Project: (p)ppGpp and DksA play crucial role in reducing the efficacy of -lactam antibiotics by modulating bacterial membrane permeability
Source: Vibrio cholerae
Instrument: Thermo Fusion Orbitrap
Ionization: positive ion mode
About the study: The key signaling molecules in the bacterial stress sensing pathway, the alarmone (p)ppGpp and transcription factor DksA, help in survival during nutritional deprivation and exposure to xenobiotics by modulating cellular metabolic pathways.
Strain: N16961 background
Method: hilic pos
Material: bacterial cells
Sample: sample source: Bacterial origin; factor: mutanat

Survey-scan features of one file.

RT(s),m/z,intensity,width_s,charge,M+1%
431,502.9711,4.0e4,21,-,-
431,142.9481,3.8e4,7,-,-
431,535.4771,3.6e4,11,-,-
431,686.4361,3.6e4,9,-,-
431,712.9200,3.5e4,17,-,-
431,630.9172,3.1e4,16,-,-
431,874.9683,3.1e4,9,-,-
431,719.9290,2.9e4,7,-,-
431,645.4344,2.7e4,16,-,-
431,579.9289,2.3e4,11,-,-
431,482.9428,2.3e4,11,-,-
432,666.9459,5.9e4,12,-,-
432,794.9233,4.8e4,14,-,-
432,809.4420,4.8e4,12,2,120
432,924.9392,4.3e4,14,-,-
432,820.9203,4.2e4,9,-,-
432,502.9401,4.2e4,14,-,-
432,731.9562,4.2e4,14,-,-
432,868.9608,3.7e4,19,-,-
432,322.9703,3.2e4,19,-,-
432,270.9775,3.2e4,28,-,-
432,162.9509,3.0e4,14,-,-
432,891.4437,3.0e4,7,2,130
432,129.9569,2.6e4,16,-,-
432,82.9450,2.1e4,19,-,-
432,743.9353,2.1e4,12,-,-
434,633.4546,6.2e4,26,-,-
434,742.9674,6.0e4,21,-,-
434,931.9442,5.5e4,12,-,-
434,584.9434,5.4e4,14,-,-
434,830.9526,5.3e4,14,-,-
434,912.9557,5.2e4,11,-,-
434,879.4633,5.1e4,17,2,68
434,737.4707,5.1e4,21,-,-
434,696.4684,5.1e4,14,-,-
434,953.9580,5.0e4,11,-,-
434,492.9600,4.7e4,24,-,-
434,768.4392,4.4e4,12,-,-
434,871.9537,4.4e4,19,-,-
434,492.9425,4.3e4,17,-,-
434,778.4720,4.3e4,23,-,-
434,655.4671,3.9e4,11,-,-
434,555.0000,3.8e4,24,-,-
434,860.4749,3.5e4,23,-,-
434,813.9581,3.3e4,11,-,-
434,994.9595,2.9e4,12,-,-
434,635.9776,2.6e4,19,-,-
436,410.9569,5.5e4,26,-,-
436,187.0266,5.3e4,21,-,-
436,649.9518,4.9e4,23,-,-
436,328.9542,4.9e4,26,-,-
436,543.9418,4.8e4,12,-,-
436,920.4654,4.4e4,17,-,-
436,268.7409,4.3e4,23,-,-
436,850.4425,3.9e4,9,-,-
436,961.4675,3.6e4,17,-,-
436,186.8460,2.5e4,17,-,-
436,801.9324,2.4e4,11,-,-
436,434.9840,2.2e4,21,-,-
436,104.9294,2.1e4,17,-,-
438,941.9766,6.3e4,23,-,-
438,478.9791,5.4e4,23,-,-
438,789.9515,5.2e4,16,-,-
438,614.4665,4.0e4,23,-,-
438,994.0142,3.9e4,19,-,-
438,568.9795,3.9e4,19,-,-
438,598.9907,3.8e4,26,-,-
438,351.0821,3.8e4,21,-,-
438,574.9628,3.7e4,23,-,-
438,404.9730,3.5e4,24,-,-
438,553.9742,2.8e4,16,-,-
438,788.0031,2.8e4,19,-,-
439,486.9765,3.7e4,23,-,-
439,819.4735,3.5e4,23,-,-
439,717.9806,3.2e4,17,-,-
439,573.4642,3.2e4,21,-,-
439,901.4773,3.1e4,19,-,-
439,655.9706,2.4e4,19,-,-
439,883.9788,2.3e4,17,-,-
439,930.9989,2.3e4,10,-,-
441,982.9790,4.8e4,23,-,-
441,215.1254,4.8e4,51,-,-
441,643.9882,4.3e4,19,-,-
441,527.9782,3.5e4,16,-,-
441,676.9783,3.4e4,19,-,-
441,187.0191,3.1e4,26,-,-
441,433.1160,3.0e4,17,-,-
441,848.9950,2.9e4,17,-,-
441,667.0038,2.8e4,10,-,-
441,351.0621,2.3e4,9,-,-
441,650.9825,2.3e4,16,-,-
441,638.4730,2.3e4,17,-,-
441,922.9881,1.8e4,14,-,-
443,889.4963,6.1e4,17,-,-
443,569.4938,6.1e4,21,-,-
443,970.9974,6.0e4,21,2,69
443,656.9658,3.6e4,19,-,-
443,556.9670,3.2e4,19,-,-
443,594.9754,2.9e4,19,-,-
443,663.4776,2.5e4,14,-,-
445,255.1568,6.1e4,30,-,-
445,269.0394,5.2e4,26,-,-
445,990.4881,5.0e4,21,-,-
445,186.9653,4.8e4,24,-,-
445,584.9858,4.7e4,16,-,-
445,268.9530,3.7e4,16,-,-
445,432.8911,3.4e4,17,-,-
445,430.6207,3.1e4,10,-,-
445,766.9920,2.5e4,16,-,-
445,76.4798,1.4e4,9,-,-
446,666.9896,5.0e4,19,-,-
446,801.9773,4.8e4,17,-,-
446,908.9855,4.3e4,19,-,-
446,269.2569,3.8e4,17,-,-
446,705.9999,3.1e4,17,-,-
446,269.0457,3.1e4,17,-,-
446,881.9863,2.9e4,10,-,-
446,597.4711,2.2e4,17,-,-
448,949.4862,5.8e4,23,-,-
448,918.5170,5.3e4,10,2,56
448,625.9891,5.2e4,17,-,-
448,105.0059,3.6e4,12,-,-
448,543.9824,3.4e4,19,-,-
448,871.9972,2.9e4,10,-,-
448,185.1149,2.5e4,30,-,-
448,935.9718,2.4e4,14,-,-
448,623.9962,2.4e4,14,-,-
448,104.9809,2.2e4,23,-,-
450,528.4920,5.9e4,17,-,-
450,444.9851,4.3e4,16,-,-
450,789.9947,4.0e4,19,-,-
450,187.1458,2.5e4,9,-,-
452,892.0083,5.3e4,10,-,-
453,294.9638,4.9e4,28,-,-
455,268.9154,6.3e4,12,-,-
455,273.1672,1.6e4,40,-,-
457,112.0870,6.1e4,5,-,-
457,332.8949,4.5e4,9,-,-
457,164.9300,3.7e4,19,-,-
457,356.9134,3.4e4,5,-,-
457,146.9256,3.4e4,23,-,-
459,226.9046,5.8e4,11,-,-
459,290.8843,5.4e4,11,-,-
459,334.8741,3.9e4,9,-,-
459,356.8561,2.5e4,11,-,-
459,153.0635,2.2e4,16,-,-
459,284.8891,1.9e4,23,-,-
459,186.9120,1.8e4,14,-,-
459,262.9815,1.7e4,16,-,-
459,502.8388,1.5e4,9,-,-
459,284.8633,1.5e4,16,-,-
459,87.0918,1.4e4,7,-,-
459,606.8240,1.2e4,5,-,-
459,390.8535,1.1e4,18,-,-
459,324.8817,1.1e4,23,-,-
459,244.8708,1.0e4,18,-,-
459,648.8217,1.0e4,7,-,-
459,564.8390,9.9e3,11,-,-
459,252.8899,9.6e3,7,-,-
459,480.8568,9.4e3,12,-,-
459,80.9539,6.1e3,32,-,-
460,308.8504,4.6e4,18,-,-
460,180.9784,1.8e4,32,-,-
460,310.8476,1.5e4,18,-,-
460,414.8146,1.5e4,11,-,-
460,392.8327,1.5e4,14,-,-
460,348.8430,1.3e4,16,-,-
460,348.8689,1.3e4,27,-,-
460,138.9384,1.2e4,32,-,-
460,312.8922,1.2e4,14,-,-
460,244.8757,1.1e4,25,-,-
460,268.9023,1.1e4,20,-,-
460,560.7975,1.1e4,9,-,-
460,476.8151,1.1e4,14,-,-
460,542.8572,1.1e4,12,-,-
460,286.8604,9.2e3,11,-,-
460,350.8349,8.9e3,16,-,-
460,538.8157,8.7e3,16,-,-
460,660.7537,7.8e3,11,-,-
460,352.8322,7.6e3,7,-,-
460,580.8135,6.8e3,18,-,-
460,474.8358,6.8e3,7,-,-
460,496.8177,6.7e3,14,-,-
460,406.8016,6.5e3,20,-,-
460,394.8300,4.4e3,9,-,-
462,242.8786,3.7e4,30,-,-
462,186.1601,3.5e4,44,-,-
462,399.1446,3.0e4,21,-,-
462,154.1339,2.4e4,12,-,-
462,350.8481,1.6e4,21,-,-
462,366.8090,1.2e4,21,-,-
462,372.8301,1.2e4,16,-,-
462,296.3061,1.1e4,35,-,-
462,430.7887,1.0e4,18,-,-
462,516.8335,1.0e4,12,-,-
462,354.1231,8.8e3,20,-,-
462,558.8312,8.7e3,14,-,-
462,138.0663,8.4e3,74,-,-
462,644.7799,8.3e3,11,-,-
462,576.7714,7.9e3,14,-,-
462,532.8075,7.9e3,28,-,-
462,468.1017,7.8e3,16,-,-
462,122.9645,7.7e3,18,-,-
462,203.0811,7.3e3,16,-,-
462,496.8307,7.2e3,23,-,-
462,286.8864,6.5e3,12,-,-
462,186.9181,5.4e3,12,-,-
462,596.7741,5.3e3,16,-,-
462,302.8295,4.9e3,14,-,-
462,550.7476,4.8e3,12,-,-
464,131.1180,3.3e4,89,-,-
464,454.8332,1.4e4,18,-,-
464,282.8970,1.3e4,30,-,-
464,127.1231,1.1e4,39,-,-
464,302.8344,1.1e4,27,-,-
464,554.7896,9.3e3,23,-,-
464,370.8508,9.3e3,21,-,-
464,203.0855,8.6e3,16,-,-
464,450.7914,7.5e3,16,-,-
464,492.7891,7.5e3,20,-,-
464,178.8990,6.4e3,12,-,-
464,518.8128,6.2e3,9,-,-
464,328.8661,6.2e3,30,-,-
464,220.9145,6.0e3,35,-,-
464,512.7920,5.9e3,20,-,-
464,428.8094,5.3e3,16,-,-
466,324.8244,2.7e4,39,-,-
466,300.8372,1.8e4,27,-,-
466,306.8582,1.8e4,30,-,-
466,432.2382,1.5e4,85,-,-
466,197.0008,1.0e4,16,-,-
466,368.8062,9.6e3,14,-,-
466,638.7717,7.7e3,20,-,-
466,268.8639,6.5e3,25,-,-
466,426.7648,5.8e3,16,-,-
466,242.9045,5.3e3,28,-,-
466,654.7461,5.3e3,16,-,-
466,508.7811,4.7e3,14,-,-
466,238.0935,4.3e3,21,-,-
467,326.8217,1.3e4,35,-,-
467,364.8168,1.2e4,25,-,-
467,415.2116,1.1e4,64,-,-
467,408.8067,9.7e3,23,-,-
467,262.8418,9.0e3,32,-,-
467,155.9743,9.0e3,28,-,-
467,320.8005,8.2e3,28,-,-
467,148.6567,7.9e3,25,-,-
467,490.8100,7.0e3,14,-,-
467,528.7657,6.8e3,23,-,-
467,584.9330,6.5e3,41,1,51
467,588.9273,5.9e3,18,-,-
467,612.7483,5.9e3,16,-,-
467,247.0039,5.6e3,25,-,-
467,574.8055,5.3e3,9,-,-
467,696.7300,4.9e3,16,-,-
469,200.8939,2.5e4,50,-,-
469,260.8447,1.8e4,30,-,-
469,470.8072,9.4e3,27,-,-
469,163.0615,9.3e3,9,-,-
469,434.8303,9.2e3,20,-,-
469,178.0724,8.2e3,11,-,-
469,286.8685,7.8e3,21,-,-
469,340.8557,7.6e3,35,-,-
469,199.0012,7.2e3,28,-,-
469,222.8887,6.8e3,21,-,-
469,216.1707,6.5e3,59,-,-
469,466.7654,5.5e3,27,-,-
469,508.7631,4.6e3,18,-,-
469,128.0707,4.5e3,25,-,-
469,382.8663,4.3e3,18,-,-
471,266.8657,3.5e4,39,-,-
471,202.8860,1.6e4,35,-,-
471,382.7827,1.4e4,20,-,-
471,318.8033,9.4e3,30,-,-
471,384.7803,8.9e3,34,-,-
471,180.0881,8.0e3,11,-,-
471,424.7806,7.5e3,30,-,-
471,366.8220,6.8e3,44,-,-
471,386.8247,6.5e3,32,-,-
471,360.9779,6.1e3,46,-,-
471,273.2286,6.1e3,9,-,-
471,195.1226,5.9e3,12,-,-
471,548.7815,5.1e3,41,-,-
471,422.7754,5.0e3,16,-,-
471,650.7041,4.8e3,21,-,-
471,298.0969,4.5e3,20,-,-
473,316.8112,1.7e4,41,-,-
473,247.0938,9.0e3,53,-,-
473,302.8424,8.3e3,44,-,-
473,546.7368,5.4e3,25,-,-
475,174.1601,5.5e4,30,-,-
475,300.8631,1.2e4,44,-,-
475,246.1813,1.0e4,9,-,-
475,322.8322,6.7e3,43,-,-
475,484.2543,5.9e3,163,-,-
475,380.7908,5.4e3,41,-,-
475,247.1653,4.8e3,11,-,-
475,284.8763,4.8e3,14,-,-
475,378.7721,4.5e3,14,-,-
476,152.0918,2.9e4,9,-,-
476,180.9040,2.4e4,50,-,-
476,336.7745,1.3e4,34,-,-
476,376.2595,1.3e4,142,-,-
476,132.1020,8.9e3,350,-,-
476,276.2533,7.9e3,37,-,-
476,486.7811,6.9e3,39,-,-
476,364.8428,6.9e3,44,-,-
476,506.7839,6.7e3,21,-,-
476,444.7835,5.7e3,30,-,-
476,374.7699,5.3e3,18,-,-
476,508.0032,5.1e3,131,-,-
476,116.0529,5.0e3,60,-,-
476,139.0754,4.8e3,21,-,-
476,446.7627,4.7e3,21,-,-
476,202.8920,4.6e3,41,-,-
476,482.7393,4.5e3,14,-,-
478,194.1176,3.3e4,83,-,-
478,258.8525,2.5e4,46,-,-
478,111.0554,1.2e4,101,-,-
478,278.8158,1.1e4,43,-,-
478,297.0583,7.6e3,53,-,-
478,169.0374,6.3e3,44,-,-
478,402.7987,6.1e3,35,-,-
478,436.7308,6.1e3,28,-,-
478,254.8286,4.7e3,23,-,-
478,440.7413,4.3e3,28,-,-
478,302.8605,4.2e3,35,-,-
480,340.7983,1.6e4,43,-,-
480,318.8085,1.3e4,34,-,-
480,358.9801,1.2e4,158,-,-
480,194.8729,7.8e3,43,-,-
480,456.7152,6.5e3,14,-,-
480,338.7717,6.3e3,23,-,-
480,108.0557,5.8e3,62,-,-
480,137.0652,5.5e3,51,-,-
480,356.8295,5.2e3,34,-,-
480,358.8216,5.1e3,30,-,-
480,480.7600,4.6e3,27,-,-
480,442.7387,4.5e3,20,-,-
482,260.8498,9.8e3,39,-,-
482,428.0369,9.6e3,66,-,-
482,398.7568,9.4e3,41,-,-
482,520.7133,5.9e3,25,-,-
482,458.7127,5.2e3,35,-,-
482,137.0458,4.4e3,28,-,-
483,158.9220,1.3e4,110,-,-
483,400.7543,6.8e3,41,-,-
483,560.7135,6.0e3,30,-,-
483,390.7437,4.9e3,27,-,-
485,218.8600,1.5e4,43,-,-
485,98.9190,8.6e3,145,-,-
485,268.8055,8.2e3,37,-,-
485,133.1336,7.5e3,35,-,-
485,115.0503,5.2e3,28,-,-
485,496.7340,4.9e3,30,-,-
485,433.2416,4.9e3,67,-,-
485,195.1222,4.8e3,12,-,-
487,318.8163,6.3e3,37,-,-
487,544.7398,5.7e3,37,-,-
487,460.7572,5.7e3,34,-,-
487,410.7069,5.1e3,34,-,-
487,462.7547,4.8e3,27,-,-
487,298.8710,4.7e3,41,-,-
487,450.7076,4.6e3,23,-,-
489,334.7773,1.1e4,37,-,-
489,342.7959,8.1e3,43,-,-
489,251.2047,8.0e3,35,-,-
489,374.7957,6.5e3,34,-,-
489,564.7555,6.2e3,66,-,-
489,354.7458,5.9e3,28,-,-
489,125.1074,5.8e3,135,-,-
489,452.7049,5.3e3,21,-,-
489,176.0931,5.3e3,44,-,-
489,312.7952,5.2e3,28,-,-
489,376.7749,5.0e3,34,-,-
489,434.7336,5.0e3,25,-,-
489,220.8573,4.4e3,25,-,-
490,426.6810,7.4e3,23,-,-
490,414.7308,7.2e3,28,-,-
490,270.8026,6.5e3,39,-,-
490,284.8377,5.1e3,27,-,-
490,376.7930,5.0e3,21,-,-
490,360.8010,4.6e3,39,-,-
490,418.7725,4.3e3,20,-,-
492,96.9219,2.7e4,133,-,-
492,276.8187,1.5e4,41,-,-
492,332.7851,1.3e4,41,-,-
492,238.8626,7.3e3,44,-,-
492,416.7282,5.7e3,27,-,-
492,195.1223,5.4e3,21,-,-
492,392.7414,4.9e3,20,-,-
492,132.1496,4.5e3,64,-,-
492,236.8885,4.5e3,21,-,-
492,514.7052,4.3e3,21,-,-
494,277.2653,2.3e4,735,-,-
494,142.1339,7.2e3,34,-,-
494,155.1431,5.3e3,46,-,-
494,236.8835,5.1e3,35,-,-
494,368.2656,4.7e3,16,-,-
494,280.2759,4.5e3,11,-,-
